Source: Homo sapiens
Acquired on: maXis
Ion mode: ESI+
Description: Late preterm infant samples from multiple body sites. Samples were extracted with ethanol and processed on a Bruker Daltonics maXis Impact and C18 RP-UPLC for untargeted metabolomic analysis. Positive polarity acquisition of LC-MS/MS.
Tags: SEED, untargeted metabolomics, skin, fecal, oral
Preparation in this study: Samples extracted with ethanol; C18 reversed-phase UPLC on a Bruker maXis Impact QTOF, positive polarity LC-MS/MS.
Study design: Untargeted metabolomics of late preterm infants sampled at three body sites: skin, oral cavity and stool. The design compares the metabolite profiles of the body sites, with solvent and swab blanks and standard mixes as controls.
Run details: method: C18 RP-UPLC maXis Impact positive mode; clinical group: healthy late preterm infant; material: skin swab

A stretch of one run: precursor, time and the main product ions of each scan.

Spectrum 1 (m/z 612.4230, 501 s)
peak_mz & I \\
612.4227 & 100 \\
609.4022 & 3 \\
609.3331 & 3 \\
610.4215 & 2 \\
609.8707 & 2 \\
610.3659 & 2 \\
610.3251 & 2 \\
209.0630 & 2 \\
315.1035 & 2 \\
417.2350 & 1 \\
608.8868 & 1 \\
563.3926 & 1 \\
337.1105 & 1 \\

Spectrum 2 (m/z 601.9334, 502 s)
peak_mz & I \\
315.1002 & 100 \\
527.2476 & 46 \\
545.2585 & 45 \\
499.2547 & 36 \\
179.0698 & 36 \\
471.1811 & 35 \\
259.0374 & 30 \\
365.1401 & 21 \\
546.2545 & 17 \\
316.1054 & 15 \\
175.1349 & 15 \\
443.1825 & 12 \\
528.2447 & 11 \\
389.2590 & 10 \\
366.1497 & 10 \\
501.2650 & 9 \\
261.1103 & 9 \\
447.2978 & 8 \\
505.3355 & 8 \\
117.0922 & 8 \\
371.2428 & 8 \\
177.0310 & 8 \\
599.4288 & 7 \\
598.8882 & 7 \\
233.1775 & 6 \\
489.1945 & 6 \\
445.2024 & 5 \\
472.1747 & 5 \\

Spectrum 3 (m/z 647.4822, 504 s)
peak_mz & I \\
337.1094 & 100 \\
647.4791 & 26 \\
338.1118 & 11 \\

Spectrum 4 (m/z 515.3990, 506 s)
peak_mz & I \\
515.3975 & 100 \\
513.3648 & 6 \\
513.3210 & 2 \\

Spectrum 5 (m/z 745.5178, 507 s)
peak_mz & I \\
745.5145 & 100 \\
743.4725 & 4 \\
337.1014 & 3 \\
165.0977 & 3 \\

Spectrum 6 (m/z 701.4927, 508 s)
peak_mz & I \\
701.4929 & 100 \\
117.0922 & 4 \\
337.1097 & 3 \\
365.1429 & 3 \\
699.4526 & 2 \\

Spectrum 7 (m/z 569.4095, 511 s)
peak_mz & I \\
569.4109 & 100 \\
368.3571 & 12 \\
311.3005 & 3 \\
567.3642 & 3 \\
369.3571 & 3 \\
567.8642 & 3 \\
566.3535 & 2 \\
133.1003 & 2 \\

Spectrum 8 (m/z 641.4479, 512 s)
peak_mz & I \\
641.4429 & 100 \\
325.1998 & 18 \\
337.1101 & 9 \\
639.4627 & 4 \\
117.0948 & 4 \\
326.2023 & 3 \\
338.1064 & 3 \\
233.1793 & 2 \\

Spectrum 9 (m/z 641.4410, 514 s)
peak_mz & I \\
641.4442 & 100 \\
337.1084 & 7 \\
325.2011 & 7 \\
639.3860 & 2 \\
338.1111 & 2 \\
133.0875 & 2 \\
326.2032 & 1 \\
117.0925 & 1 \\
638.4460 & 1 \\
297.2870 & 1 \\
639.8943 & 1 \\

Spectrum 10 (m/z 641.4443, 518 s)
peak_mz & I \\
641.4436 & 100 \\
325.2027 & 9 \\
337.1073 & 7 \\
639.3897 & 3 \\
326.2060 & 1 \\
117.0909 & 1 \\
338.1103 & 1 \\
447.2933 & 1 \\
175.1324 & 1 \\

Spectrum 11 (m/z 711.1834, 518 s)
peak_mz & I \\
709.4706 & 100 \\
365.1430 & 24 \\
366.1448 & 20 \\
445.3179 & 10 \\
401.2871 & 10 \\
337.1048 & 10 \\
323.0976 & 9 \\
108.0888 & 8 \\
137.1066 & 8 \\
505.3500 & 7 \\
233.1796 & 6 \\
115.0751 & 5 \\
447.3030 & 5 \\
707.5021 & 5 \\
175.1350 & 5 \\
707.9386 & 4 \\
708.5096 & 4 \\

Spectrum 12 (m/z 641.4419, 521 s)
peak_mz & I \\
641.4412 & 100 \\
325.2029 & 13 \\
337.1058 & 9 \\
639.4186 & 4 \\
326.2087 & 3 \\
638.3743 & 3 \\

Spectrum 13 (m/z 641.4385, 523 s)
peak_mz & I \\
641.4394 & 100 \\
325.2026 & 34 \\
337.1106 & 17 \\
639.4071 & 8 \\
338.1146 & 7 \\
639.4891 & 5 \\
637.9036 & 5 \\
638.4028 & 4 \\

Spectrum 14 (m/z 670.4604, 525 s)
peak_mz & I \\
670.4642 & 100 \\
667.5180 & 8 \\
667.4207 & 6 \\
668.5280 & 5 \\
668.4503 & 2 \\
668.4153 & 2 \\
325.2046 & 2 \\
365.1431 & 2 \\
175.1277 & 1 \\

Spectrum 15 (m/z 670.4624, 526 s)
peak_mz & I \\
670.4630 & 100 \\
667.5266 & 5 \\
667.4533 & 4 \\
667.4044 & 3 \\
668.5223 & 2 \\
365.1437 & 2 \\
668.4744 & 2 \\
668.4066 & 2 \\
621.4254 & 1 \\
505.3388 & 1 \\
313.2015 & 1 \\

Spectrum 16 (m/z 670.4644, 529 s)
peak_mz & I \\
670.4623 & 100 \\
667.4242 & 3 \\
407.2104 & 3 \\
325.1999 & 2 \\
667.5194 & 1 \\
365.1435 & 1 \\
668.4430 & 1 \\
668.5087 & 1 \\
175.1295 & 1 \\
389.2571 & 1 \\
313.2005 & 1 \\
621.4419 & 1 \\
505.3369 & 1 \\
617.3082 & 1 \\

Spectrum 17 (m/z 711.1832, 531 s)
peak_mz & I \\
709.4722 & 100 \\
365.1391 & 16 \\
366.1447 & 15 \\
108.0881 & 12 \\
117.0930 & 10 \\
401.2969 & 9 \\
337.1069 & 8 \\
323.0896 & 8 \\
175.1338 & 7 \\
445.3160 & 7 \\
708.4991 & 6 \\
707.4954 & 6 \\
357.2675 & 6 \\
505.3376 & 5 \\
137.1064 & 5 \\
115.0768 & 5 \\
367.1169 & 5 \\
447.2998 & 5 \\

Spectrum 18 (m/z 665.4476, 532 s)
peak_mz & I \\
665.4453 & 100 \\
663.4734 & 20 \\
357.2636 & 15 \\
401.2959 & 10 \\
365.1397 & 7 \\
279.0614 & 6 \\
313.2427 & 6 \\
325.2054 & 5 \\
662.4525 & 5 \\
115.0763 & 5 \\
337.1127 & 5 \\
419.2205 & 4 \\
445.3200 & 4 \\
663.3929 & 4 \\
339.2471 & 4 \\
617.7340 & 3 \\

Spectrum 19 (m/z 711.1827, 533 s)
peak_mz & I \\
709.4701 & 100 \\
365.1415 & 25 \\
366.1426 & 14 \\
108.0871 & 12 \\
175.1333 & 10 \\
357.2591 & 9 \\
401.2946 & 9 \\
707.4931 & 7 \\
323.0903 & 7 \\
337.1059 & 6 \\
233.1746 & 6 \\
437.2326 & 5 \\
447.2857 & 5 \\
279.0640 & 5 \\
505.3410 & 5 \\
563.3834 & 4 \\
621.4333 & 4 \\
157.1218 & 4 \\
708.4901 & 4 \\

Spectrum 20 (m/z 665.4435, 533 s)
peak_mz & I \\
665.4443 & 100 \\
357.2643 & 19 \\
663.4634 & 18 \\
365.1424 & 10 \\
662.4214 & 9 \\
313.2412 & 7 \\
401.2941 & 6 \\
279.0635 & 5 \\
337.1095 & 5 \\
323.0862 & 5 \\
117.0922 & 4 \\
325.1991 & 4 \\
445.3185 & 4 \\
358.2709 & 4 \\
505.3511 & 4 \\
393.2249 & 3 \\
295.2158 & 3 \\
437.2313 & 3 \\
563.3804 & 3 \\

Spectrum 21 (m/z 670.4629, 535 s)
peak_mz & I \\
670.4615 & 100 \\
667.4347 & 9 \\
668.4435 & 6 \\
365.1413 & 5 \\
668.4200 & 5 \\
197.0093 & 4 \\
407.2094 & 3 \\

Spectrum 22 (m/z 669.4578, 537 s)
peak_mz & I \\
669.4553 & 100 \\
666.4444 & 28 \\
667.4131 & 16 \\
667.4579 & 16 \\
115.0774 & 6 \\
325.2007 & 5 \\
365.1349 & 5 \\
313.2350 & 4 \\
169.0163 & 4 \\
622.0349 & 4 \\
358.2718 & 4 \\
357.2668 & 4 \\

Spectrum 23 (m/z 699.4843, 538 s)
peak_mz & I \\
699.4860 & 100 \\
184.0752 & 2 \\
117.0938 & 2 \\
697.4772 & 2 \\
175.1324 & 2 \\
233.1720 & 2 \\
87.0440 & 2 \\
337.1020 & 1 \\
447.2967 & 1 \\
384.3326 & 1 \\
402.3624 & 1 \\
115.0744 & 1 \\
186.1241 & 1 \\

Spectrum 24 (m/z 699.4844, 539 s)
peak_mz & I \\
699.4841 & 100 \\
175.1328 & 2 \\
447.2975 & 2 \\
117.0913 & 2 \\
505.3405 & 1 \\
389.2570 & 1 \\
331.2115 & 1 \\
337.1135 & 1 \\
184.0732 & 1 \\
621.4343 & 1 \\
563.3880 & 1 \\
696.5081 & 1 \\
215.1466 & 1 \\

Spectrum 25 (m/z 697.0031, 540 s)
peak_mz & I \\
447.3014 & 100 \\
563.3821 & 88 \\
621.4271 & 81 \\
117.0901 & 77 \\
337.1058 & 77 \\
695.4811 & 75 \\
175.1347 & 63 \\
233.1749 & 61 \\
505.3378 & 52 \\
680.4781 & 41 \\
331.2110 & 38 \\
694.4492 & 36 \\

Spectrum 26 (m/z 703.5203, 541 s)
peak_mz & I \\
699.9849 & 100 \\
700.4877 & 72 \\
700.9886 & 26 \\
365.1388 & 12 \\
701.4913 & 12 \\
699.4818 & 10 \\
184.0751 & 5 \\
175.1335 & 5 \\

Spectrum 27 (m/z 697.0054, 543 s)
peak_mz & I \\
384.3286 & 100 \\
401.3557 & 66 \\
665.6011 & 39 \\
447.3067 & 25 \\
337.1044 & 23 \\
389.2474 & 19 \\
505.3370 & 17 \\
175.1342 & 17 \\
355.3050 & 16 \\
563.3766 & 16 \\
331.2154 & 15 \\
693.4684 & 15 \\
390.2603 & 15 \\
680.4767 & 14 \\
206.1391 & 13 \\
695.4440 & 12 \\
621.4138 & 12 \\
679.4702 & 11 \\

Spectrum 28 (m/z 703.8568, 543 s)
peak_mz & I \\
384.3292 & 100 \\
700.4882 & 86 \\
401.3550 & 60 \\
665.6013 & 37 \\
365.1376 & 35 \\
700.9890 & 34 \\
385.3322 & 33 \\
699.9861 & 29 \\
666.6092 & 21 \\
701.4929 & 16 \\
355.3037 & 12 \\
402.3619 & 11 \\
175.1340 & 9 \\
184.0741 & 8 \\
117.0926 & 8 \\
366.1390 & 7 \\
131.0849 & 5 \\
701.4470 & 5 \\
667.6208 & 4 \\
367.3065 & 4 \\

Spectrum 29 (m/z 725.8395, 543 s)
peak_mz & I \\
725.8389 & 100 \\
723.6094 & 98 \\
723.4887 & 23 \\
438.2921 & 9 \\
409.2686 & 7 \\
175.1324 & 6 \\
679.4750 & 5 \\
233.1159 & 5 \\
525.3629 & 5 \\
723.4009 & 5 \\
389.2536 & 5 \\
563.3762 & 4 \\
117.0932 & 4 \\

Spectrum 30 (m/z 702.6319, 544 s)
peak_mz & I \\
699.4828 & 100 \\
699.9854 & 74 \\
384.3300 & 56 \\
700.4888 & 34 \\
401.3564 & 30 \\
665.6074 & 16 \\
385.3340 & 14 \\
698.9766 & 14 \\
700.9844 & 12 \\
365.1413 & 10 \\
666.6074 & 9 \\
402.3575 & 7 \\
355.3030 & 6 \\
184.0747 & 5 \\

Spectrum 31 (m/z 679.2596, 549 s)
peak_mz & I \\
365.1386 & 100 \\
337.1079 & 52 \\
366.1428 & 25 \\
338.1115 & 12 \\
645.6387 & 11 \\
381.3864 & 9 \\
677.4472 & 6 \\

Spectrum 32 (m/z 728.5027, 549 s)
peak_mz & I \\
728.5026 & 100 \\
725.8369 & 47 \\
725.5040 & 39 \\
726.1710 & 26 \\
726.5061 & 13 \\
726.8403 & 5 \\
175.1349 & 2 \\
724.9664 & 2 \\
447.2971 & 2 \\
725.4055 & 2 \\

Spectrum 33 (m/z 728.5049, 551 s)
peak_mz & I \\
728.5043 & 100 \\
725.8370 & 25 \\
725.5021 & 19 \\
726.1720 & 14 \\
726.5067 & 9 \\
726.8452 & 4 \\
724.9781 & 2 \\
175.1339 & 2 \\
389.2513 & 2 \\
447.2968 & 1 \\
725.4001 & 1 \\
117.0913 & 1 \\
313.2009 & 1 \\
505.3461 & 1 \\

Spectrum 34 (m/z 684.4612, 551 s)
peak_mz & I \\
684.4597 & 100 \\
645.6312 & 17 \\
381.3844 & 16 \\
646.6400 & 8 \\
680.9473 & 7 \\
661.4610 & 7 \\
338.1148 & 5 \\
337.1075 & 5 \\
681.4428 & 5 \\
366.1465 & 4 \\
367.1453 & 4 \\
364.3647 & 4 \\
382.3908 & 4 \\
365.1414 & 3 \\
115.0769 & 3 \\
661.9589 & 3 \\
663.6417 & 2 \\
295.0122 & 2 \\
681.9518 & 2 \\
389.2556 & 2 \\
662.4387 & 2 \\
681.5240 & 2 \\
647.6382 & 2 \\
100.1130 & 2 \\

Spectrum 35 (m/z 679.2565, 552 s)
peak_mz & I \\
365.1386 & 100 \\
337.1064 & 43 \\
366.1432 & 22 \\
338.1109 & 15 \\
645.6389 & 10 \\
381.3838 & 8 \\

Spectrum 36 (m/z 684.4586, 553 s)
peak_mz & I \\
684.4597 & 100 \\
381.3887 & 20 \\
645.6344 & 14 \\
646.6406 & 10 \\
382.3961 & 6 \\
365.1395 & 6 \\
681.4427 & 6 \\
337.1053 & 6 \\
366.1380 & 6 \\
338.1118 & 5 \\
367.1444 & 4 \\
661.4554 & 4 \\
100.1113 & 3 \\
680.9322 & 3 \\
115.0790 & 3 \\

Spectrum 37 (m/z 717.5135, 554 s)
peak_mz & I \\
389.2544 & 100 \\
447.2966 & 96 \\
117.0915 & 78 \\
563.3828 & 70 \\
505.3427 & 68 \\
175.1341 & 67 \\
115.0763 & 54 \\
621.4238 & 53 \\
679.4630 & 46 \\
438.2919 & 35 \\
233.1768 & 34 \\
313.1999 & 33 \\
99.0818 & 27 \\
331.2128 & 26 \\
525.3557 & 25 \\
409.2703 & 25 \\
448.3006 & 24 \\
186.1240 & 24 \\
496.3327 & 23 \\
503.3228 & 23 \\
564.3824 & 22 \\
157.1076 & 21 \\
467.3123 & 21 \\
215.1491 & 20 \\
371.2462 & 20 \\
387.2419 & 19 \\
380.2520 & 18 \\
622.4303 & 18 \\

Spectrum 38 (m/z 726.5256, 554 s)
peak_mz & I \\
337.1075 & 100 \\
723.4808 & 78 \\
447.2955 & 77 \\
724.4811 & 50 \\
175.1326 & 49 \\
117.0924 & 45 \\
233.1757 & 45 \\
505.3362 & 39 \\
389.2475 & 35 \\
186.1251 & 33 \\
621.4205 & 31 \\
157.1037 & 29 \\
563.3790 & 28 \\
679.4693 & 27 \\
157.1227 & 27 \\
723.6050 & 26 \\
723.3990 & 25 \\
313.2001 & 24 \\
115.0776 & 22 \\
206.1388 & 22 \\
503.3322 & 21 \\
724.9630 & 20 \\
564.3768 & 19 \\
409.2760 & 18 \\
351.2335 & 17 \\
255.1577 & 17 \\
671.3728 & 17 \\

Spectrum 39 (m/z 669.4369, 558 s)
peak_mz & I \\
669.4331 & 100 \\
667.4130 & 22 \\
365.1398 & 12 \\
666.4547 & 12 \\
646.9359 & 10 \\
325.1998 & 7 \\
279.0668 & 4 \\

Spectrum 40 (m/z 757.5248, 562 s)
peak_mz & I \\
757.5253 & 100 \\
505.3343 & 2 \\
754.5041 & 2 \\
621.4333 & 1 \\
186.1256 & 1 \\
117.0904 & 1 \\
563.3792 & 1 \\
755.4605 & 1 \\
447.3028 & 1 \\
389.2541 & 1 \\
755.5078 & 1 \\
445.2448 & 1 \\
390.2542 & 1 \\
175.1352 & 1 \\
273.1858 & 1 \\
680.4707 & 1 \\

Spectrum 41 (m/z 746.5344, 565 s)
peak_mz & I \\
447.2975 & 100 \\
505.3389 & 94 \\
117.0920 & 83 \\
389.2522 & 75 \\
175.1343 & 69 \\
563.3818 & 69 \\
621.4211 & 69 \\
679.4664 & 52 \\
737.5115 & 51 \\
233.1764 & 48 \\
744.8501 & 40 \\
115.0760 & 40 \\
186.1244 & 39 \\
331.2105 & 37 \\
313.2005 & 32 \\
157.1038 & 29 \\
387.2380 & 25 \\
445.2813 & 24 \\
371.2448 & 24 \\
622.4293 & 24 \\
564.3853 & 23 \\
506.3438 & 22 \\
157.1224 & 21 \\
561.3661 & 18 \\
738.5125 & 18 \\
680.4688 & 18 \\
390.2538 & 18 \\
448.2971 & 17 \\

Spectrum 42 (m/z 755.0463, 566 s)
peak_mz & I \\
753.4966 & 100 \\
175.1348 & 57 \\
389.2545 & 53 \\
563.3781 & 52 \\
505.3369 & 48 \\
447.2926 & 46 \\
564.3865 & 38 \\
244.1687 & 36 \\
621.4230 & 35 \\
679.4637 & 30 \\
157.1237 & 27 \\
737.5170 & 27 \\
115.0751 & 27 \\
117.0911 & 24 \\
331.2058 & 24 \\
448.2955 & 22 \\
185.1198 & 19 \\
255.1503 & 19 \\
233.1758 & 18 \\
313.2035 & 18 \\

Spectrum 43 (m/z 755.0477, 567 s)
peak_mz & I \\
753.4953 & 100 \\
447.2973 & 61 \\
186.1272 & 59 \\
505.3356 & 55 \\
117.0903 & 53 \\
175.1331 & 47 \\
389.2516 & 44 \\
563.3766 & 37 \\
621.4174 & 36 \\
448.3060 & 31 \\
679.4648 & 31 \\
680.4697 & 30 \\
313.2010 & 28 \\
156.0935 & 27 \\
337.1095 & 26 \\
323.0911 & 25 \\
737.5056 & 23 \\
445.2751 & 22 \\

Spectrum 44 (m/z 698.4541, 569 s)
peak_mz & I \\
698.4550 & 100 \\
384.3290 & 11 \\
117.0926 & 9 \\
675.4586 & 6 \\
676.4694 & 6 \\
87.0459 & 5 \\

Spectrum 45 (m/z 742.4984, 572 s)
peak_mz & I \\
742.5012 & 100 \\
115.0755 & 5 \\
505.3363 & 5 \\
447.2993 & 4 \\
117.0883 & 4 \\
621.4366 & 4 \\
185.1170 & 3 \\
87.0448 & 3 \\
233.1725 & 3 \\
389.2541 & 3 \\
677.4437 & 3 \\
679.4667 & 3 \\
561.3763 & 3 \\
175.1373 & 2 \\
503.3244 & 2 \\
719.4990 & 2 \\
387.2346 & 2 \\
720.5004 & 2 \\
273.1674 & 2 \\
232.1155 & 2 \\
619.4106 & 2 \\

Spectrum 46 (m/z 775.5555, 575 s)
peak_mz & I \\
447.2958 & 100 \\
563.3801 & 93 \\
117.0917 & 92 \\
505.3381 & 91 \\
389.2546 & 87 \\
621.4239 & 66 \\
679.4664 & 62 \\
737.5094 & 49 \\
175.1340 & 48 \\
233.1772 & 48 \\
186.1260 & 41 \\
313.2036 & 41 \\
115.0763 & 40 \\
331.2119 & 36 \\
157.1066 & 33 \\
157.1205 & 32 \\
506.3433 & 31 \\
622.4266 & 27 \\
99.0808 & 25 \\
448.3028 & 24 \\
564.3845 & 24 \\
738.5153 & 24 \\
561.3648 & 21 \\
503.3248 & 20 \\
680.4671 & 16 \\
291.2174 & 15 \\
371.2369 & 14 \\
661.4568 & 14 \\

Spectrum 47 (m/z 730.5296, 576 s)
peak_mz & I \\
727.4788 & 100 \\
727.9785 & 75 \\
728.4818 & 34 \\
108.0863 & 18 \\
117.0923 & 17 \\
728.9860 & 16 \\
87.0452 & 14 \\
175.1339 & 12 \\
137.1068 & 12 \\
505.3379 & 11 \\
115.0750 & 10 \\
563.3844 & 9 \\
157.1227 & 9 \\
447.2993 & 8 \\
233.1735 & 7 \\
621.4266 & 7 \\
99.0828 & 7 \\
679.4616 & 6 \\
359.2077 & 5 \\
705.4919 & 5 \\
727.1736 & 5 \\
177.1205 & 5 \\
445.2772 & 5 \\
475.2871 & 4 \\
389.2542 & 4 \\
704.4636 & 4 \\

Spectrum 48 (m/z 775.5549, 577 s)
peak_mz & I \\
447.2957 & 100 \\
505.3382 & 92 \\
175.1341 & 87 \\
389.2533 & 80 \\
621.4242 & 73 \\
117.0915 & 73 \\
563.3809 & 71 \\
679.4636 & 62 \\
115.0757 & 48 \\
737.5088 & 42 \\
233.1770 & 38 \\
331.2143 & 35 \\
445.2812 & 35 \\
186.1259 & 33 \\
506.3417 & 32 \\
157.1048 & 31 \\
313.1992 & 30 \\
157.1229 & 29 \\
561.3690 & 28 \\
387.2386 & 28 \\
622.4244 & 27 \\
564.3796 & 26 \\
680.4686 & 24 \\
448.2973 & 23 \\
503.3242 & 22 \\
99.0827 & 21 \\
738.5121 & 19 \\
677.4539 & 18 \\

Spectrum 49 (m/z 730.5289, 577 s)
peak_mz & I \\
727.4754 & 100 \\
727.9800 & 74 \\
728.4807 & 38 \\
108.0880 & 20 \\
728.9849 & 20 \\
115.0762 & 12 \\
175.1334 & 11 \\
117.0909 & 10 \\
87.0444 & 10 \\
726.8416 & 9 \\
166.1292 & 8 \\
447.2968 & 8 \\
157.1044 & 8 \\
137.1071 & 8 \\
704.4802 & 7 \\
563.3735 & 7 \\
233.1776 & 6 \\
389.2584 & 6 \\
621.4147 & 6 \\
505.3315 & 5 \\
157.1256 & 5 \\
679.4787 & 5 \\
200.1211 & 5 \\
487.3360 & 4 \\
99.0838 & 4 \\

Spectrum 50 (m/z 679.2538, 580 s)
peak_mz & I \\
365.1385 & 100 \\
337.1068 & 47 \\
366.1440 & 20 \\
338.1098 & 14 \\
677.4121 & 7 \\

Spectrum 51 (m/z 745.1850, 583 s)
peak_mz & I \\
745.1834 & 100 \\
496.3379 & 6 \\
467.3170 & 5 \\
175.1335 & 4 \\
467.8054 & 4 \\
438.7933 & 4 \\
438.2914 & 4 \\
115.0738 & 3 \\
233.1788 & 3 \\
505.3367 & 3 \\
157.1235 & 3 \\
389.2518 & 3 \\
621.4283 & 3 \\
387.2169 & 3 \\
87.0480 & 2 \\
